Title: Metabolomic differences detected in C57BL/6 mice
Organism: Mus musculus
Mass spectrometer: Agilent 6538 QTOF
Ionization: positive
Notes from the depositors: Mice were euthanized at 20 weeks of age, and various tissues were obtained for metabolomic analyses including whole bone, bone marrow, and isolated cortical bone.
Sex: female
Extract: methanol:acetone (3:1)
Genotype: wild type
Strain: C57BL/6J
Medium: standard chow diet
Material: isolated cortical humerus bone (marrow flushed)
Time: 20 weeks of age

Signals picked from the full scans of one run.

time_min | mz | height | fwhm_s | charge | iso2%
22.71 | 982.778 | 1.5e3 | 11 | - | -
22.71 | 650.852 | 1.5e3 | 10 | - | -
22.73 | 928.731 | 1.8e3 | 26 | - | -
22.73 | 860.757 | 1.8e3 | 14 | - | -
22.73 | 955.758 | 1.4e3 | 46 | - | -
22.77 | 162.996 | 3.7e3 | 42 | - | -
22.77 | 614.810 | 2.8e3 | 89 | - | -
22.77 | 213.139 | 2.1e3 | 25 | - | -
22.77 | 342.862 | 2.0e3 | 59 | - | -
22.77 | 819.786 | 1.4e3 | 27 | - | -
22.80 | 462.862 | 2.3e3 | 41 | - | -
22.80 | 752.785 | 2.1e3 | 33 | - | -
22.80 | 326.373 | 1.9e3 | 53 | - | -
22.80 | 269.991 | 1.6e3 | 31 | - | -
22.82 | 744.848 | 4.4e3 | 16 | - | -
22.82 | 245.095 | 2.8e3 | 23 | - | -
22.82 | 777.799 | 2.8e3 | 46 | - | -
22.82 | 240.230 | 2.0e3 | 10 | - | -
22.82 | 786.826 | 1.8e3 | 8 | - | -
22.82 | 464.900 | 1.5e3 | 31 | - | -
22.84 | 693.843 | 2.8e3 | 25 | - | -
22.84 | 546.823 | 2.6e3 | 67 | - | -
22.84 | 981.762 | 1.9e3 | 87 | - | -
22.84 | 678.892 | 1.7e3 | 11 | - | -
22.86 | 104.104 | 6.5e3 | 117 | - | -
22.86 | 666.831 | 3.4e3 | 10 | - | -
22.86 | 410.847 | 3.1e3 | 23 | - | -
22.86 | 462.870 | 2.7e3 | 37 | - | -
22.86 | 625.854 | 2.5e3 | 95 | - | -
22.86 | 641.825 | 2.4e3 | 25 | - | -
22.86 | 616.804 | 2.2e3 | 15 | - | -
22.86 | 887.771 | 1.6e3 | 31 | - | -
22.86 | 610.910 | 1.5e3 | 16 | - | -
22.86 | 369.258 | 1.4e3 | 10 | - | -
22.86 | 171.182 | 1.4e3 | 18 | - | -
22.89 | 598.842 | 4.6e3 | 97 | - | -
22.89 | 530.855 | 3.3e3 | 72 | - | -
22.89 | 231.058 | 2.0e3 | 23 | - | -
22.89 | 548.818 | 1.9e3 | 71 | - | -
22.89 | 956.743 | 1.8e3 | 37 | - | -
22.89 | 1048.746 | 1.8e3 | 80 | - | -
22.89 | 860.748 | 1.8e3 | 48 | - | -
22.89 | 298.340 | 1.6e3 | 68 | - | -
22.89 | 1142.720 | 1.5e3 | 15 | - | -
22.91 | 404.905 | 6.1e3 | 7 | - | -
22.91 | 913.777 | 2.3e3 | 94 | - | -
22.91 | 394.876 | 2.3e3 | 20 | - | -
22.91 | 804.829 | 1.9e3 | 22 | - | -
22.93 | 420.882 | 1.1e4 | 38 | - | -
22.93 | 818.770 | 2.9e3 | 98 | 1 | -
22.93 | 354.886 | 2.7e3 | 26 | - | -
22.93 | 557.866 | 1.8e3 | 60 | - | -
22.93 | 160.031 | 1.6e3 | 46 | - | -
22.93 | 1064.710 | 1.6e3 | 44 | - | -
22.93 | 199.125 | 1.6e3 | 57 | - | -
22.96 | 217.097 | 9.7e3 | 10 | - | -
22.96 | 336.925 | 8.5e3 | 14 | - | -
22.96 | 368.417 | 2.7e3 | 72 | - | -
22.96 | 332.325 | 2.5e3 | 54 | - | -
22.96 | 1084.781 | 1.6e3 | 12 | - | -
22.96 | 746.881 | 1.4e3 | 18 | - | -
22.98 | 447.894 | 3.4e3 | 23 | - | -
22.98 | 886.758 | 2.8e3 | 80 | - | -
22.98 | 845.789 | 2.8e3 | 60 | - | -
22.98 | 684.795 | 2.3e3 | 63 | - | -
22.98 | 776.790 | 2.0e3 | 63 | - | -
22.98 | 888.755 | 1.9e3 | 60 | - | -
22.98 | 522.586 | 1.8e3 | 22 | - | -
22.98 | 326.895 | 1.5e3 | 16 | - | -
22.98 | 1185.722 | 1.5e3 | 109 | 1 | -
22.98 | 252.965 | 1.4e3 | 15 | - | -
23.00 | 802.797 | 2.9e3 | 79 | - | -
23.00 | 213.144 | 2.4e3 | 19 | - | -
23.00 | 752.776 | 2.0e3 | 18 | - | -
23.00 | 844.783 | 2.0e3 | 61 | - | -
23.00 | 1090.719 | 1.8e3 | 31 | - | -
23.00 | 1132.693 | 1.8e3 | 31 | - | -
23.00 | 708.800 | 1.8e3 | 10 | - | -
23.00 | 499.901 | 1.7e3 | 14 | - | -
23.00 | 505.860 | 1.6e3 | 14 | - | -
23.00 | 333.144 | 1.4e3 | 14 | - | -
23.00 | 871.801 | 1.4e3 | 41 | - | -
23.02 | 750.783 | 3.2e3 | 84 | - | -
23.02 | 478.838 | 2.6e3 | 76 | - | -
23.02 | 804.838 | 2.2e3 | 16 | - | -
23.02 | 1116.736 | 1.8e3 | 50 | - | -
23.02 | 1049.752 | 1.7e3 | 49 | - | -
23.05 | 488.867 | 8.5e3 | 117 | - | -
23.05 | 410.847 | 2.8e3 | 22 | - | -
23.05 | 499.894 | 2.5e3 | 15 | - | -
23.05 | 820.772 | 2.0e3 | 31 | - | -
23.05 | 998.758 | 1.5e3 | 89 | - | -
23.05 | 1382.727 | 1.4e3 | 16 | - | -
23.07 | 217.103 | 1.0e4 | 22 | - | -
23.07 | 116.102 | 3.4e3 | 41 | - | -
23.07 | 259.108 | 2.7e3 | 94 | - | -
23.07 | 1022.731 | 2.4e3 | 93 | - | -
23.07 | 829.814 | 1.9e3 | 31 | - | -
23.07 | 928.741 | 1.7e3 | 56 | - | -
23.07 | 1184.717 | 1.5e3 | 78 | - | -
23.09 | 336.918 | 9.1e3 | 8 | - | -
23.09 | 352.890 | 8.6e3 | 110 | - | -
23.09 | 295.147 | 2.6e3 | 65 | - | -
23.09 | 954.744 | 2.4e3 | 90 | - | -
23.09 | 761.829 | 2.2e3 | 56 | - | -
23.09 | 616.813 | 2.1e3 | 20 | - | -
23.09 | 708.810 | 1.9e3 | 46 | - | -
23.09 | 912.769 | 1.9e3 | 68 | - | -
23.11 | 490.861 | 3.5e3 | 99 | - | -
23.11 | 666.831 | 3.0e3 | 20 | - | -
23.11 | 734.812 | 2.6e3 | 106 | - | -
23.11 | 240.230 | 1.9e3 | 11 | - | -
23.11 | 980.758 | 1.8e3 | 69 | - | -
23.14 | 404.912 | 8.3e3 | 20 | - | -
23.14 | 996.724 | 1.7e3 | 79 | - | -
23.14 | 337.097 | 1.6e3 | 90 | - | -
23.14 | 369.252 | 1.6e3 | 15 | - | -
23.14 | 295.936 | 1.4e3 | 26 | - | -
23.14 | 1023.744 | 1.4e3 | 41 | - | -
23.18 | 422.875 | 4.2e3 | 106 | - | -
23.18 | 245.095 | 3.4e3 | 31 | - | -
23.18 | 682.794 | 3.1e3 | 74 | - | -
23.18 | 349.176 | 3.0e3 | 139 | - | -
23.21 | 938.771 | 3.2e3 | 89 | - | -
23.21 | 829.814 | 2.0e3 | 10 | - | -
23.23 | 336.918 | 8.2e3 | 41 | - | -
23.23 | 462.862 | 2.2e3 | 7 | - | -
23.23 | 693.843 | 1.7e3 | 10 | - | -
23.23 | 311.002 | 1.4e3 | 50 | - | -
23.25 | 369.258 | 1.9e3 | 25 | - | -
23.25 | 161.013 | 1.8e3 | 12 | - | -
23.25 | 326.889 | 1.4e3 | 14 | - | -
23.27 | 1074.743 | 3.1e3 | 93 | - | -
23.27 | 231.058 | 2.2e3 | 15 | - | -
23.27 | 213.139 | 2.1e3 | 12 | - | -
23.27 | 804.838 | 1.7e3 | 14 | - | -
23.27 | 820.772 | 1.7e3 | 63 | - | -
23.27 | 1154.792 | 1.5e3 | 19 | - | -
23.27 | 113.105 | 1.4e3 | 40 | - | -
23.27 | 720.879 | 1.4e3 | 54 | - | -
23.30 | 777.799 | 2.1e3 | 45 | - | -
23.30 | 1090.718 | 1.9e3 | 63 | - | -
23.30 | 641.833 | 1.6e3 | 11 | - | -
23.32 | 104.958 | 3.9e3 | 76 | - | -
23.32 | 162.992 | 3.4e3 | 26 | - | -
23.32 | 528.902 | 1.7e3 | 18 | - | -
23.32 | 862.789 | 1.5e3 | 38 | - | -
23.32 | 1346.689 | 1.4e3 | 48 | - | -
23.32 | 708.800 | 1.4e3 | 25 | - | -
23.34 | 870.783 | 3.1e3 | 101 | - | -
23.34 | 940.798 | 2.2e3 | 31 | - | -
23.34 | 228.954 | 2.2e3 | 18 | - | -
23.34 | 169.168 | 1.5e3 | 20 | - | -
23.34 | 189.134 | 1.5e3 | 8 | - | -
23.34 | 668.862 | 1.4e3 | 30 | - | -
23.36 | 165.135 | 1.9e3 | 45 | - | -
23.36 | 1288.728 | 1.5e3 | 29 | - | -
23.39 | 226.152 | 8.9e3 | 80 | - | -
23.39 | 666.822 | 3.7e3 | 74 | - | -
23.39 | 761.820 | 2.1e3 | 22 | - | -
23.41 | 556.856 | 8.4e3 | 87 | - | -
23.41 | 213.144 | 3.9e3 | 67 | - | -
23.41 | 718.845 | 2.1e3 | 54 | - | -
23.41 | 829.804 | 1.9e3 | 18 | - | -
23.41 | 1024.732 | 1.5e3 | 49 | - | -
23.41 | 204.058 | 1.4e3 | 8 | - | -
23.43 | 472.898 | 8.3e3 | 110 | - | -
23.43 | 289.119 | 2.9e3 | 22 | - | -
23.43 | 354.892 | 2.6e3 | 106 | - | -
23.43 | 1142.730 | 2.2e3 | 40 | 1 | -
23.43 | 956.743 | 1.6e3 | 23 | - | -
23.43 | 1278.704 | 1.4e3 | 53 | - | -
23.45 | 240.230 | 1.6e3 | 20 | - | -
23.45 | 772.841 | 1.5e3 | 20 | - | -
23.48 | 149.110 | 2.2e3 | 95 | - | -
23.48 | 718.835 | 2.0e3 | 8 | - | -
23.48 | 462.870 | 1.6e3 | 12 | - | -
23.48 | 1049.747 | 1.5e3 | 49 | - | -
23.48 | 930.768 | 1.4e3 | 19 | - | -
23.50 | 896.785 | 7.4e3 | 106 | - | -
23.50 | 964.773 | 5.8e3 | 99 | 1 | -
23.50 | 786.826 | 3.0e3 | 64 | - | -
23.50 | 269.991 | 2.3e3 | 37 | - | -
23.50 | 1117.736 | 1.9e3 | 108 | 1 | -
23.50 | 462.862 | 1.9e3 | 20 | - | -
23.50 | 159.965 | 1.8e3 | 7 | - | -
23.50 | 163.125 | 1.6e3 | 16 | - | -
23.50 | 111.088 | 1.6e3 | 10 | - | -
23.50 | 528.910 | 1.4e3 | 8 | - | -
23.52 | 610.910 | 2.4e3 | 40 | - | -
23.52 | 596.894 | 1.5e3 | 35 | - | -
23.55 | 291.116 | 2.3e3 | 16 | - | -
23.55 | 610.902 | 2.1e3 | 19 | - | -
23.55 | 406.944 | 2.0e3 | 94 | - | -
23.55 | 732.871 | 1.5e3 | 11 | - | -
23.57 | 736.849 | 2.0e3 | 89 | - | -
23.57 | 1158.706 | 1.6e3 | 101 | - | -
23.57 | 1140.773 | 1.4e3 | 42 | - | -
23.57 | 745.845 | 1.4e3 | 44 | - | -
23.59 | 922.799 | 3.0e3 | 89 | - | -
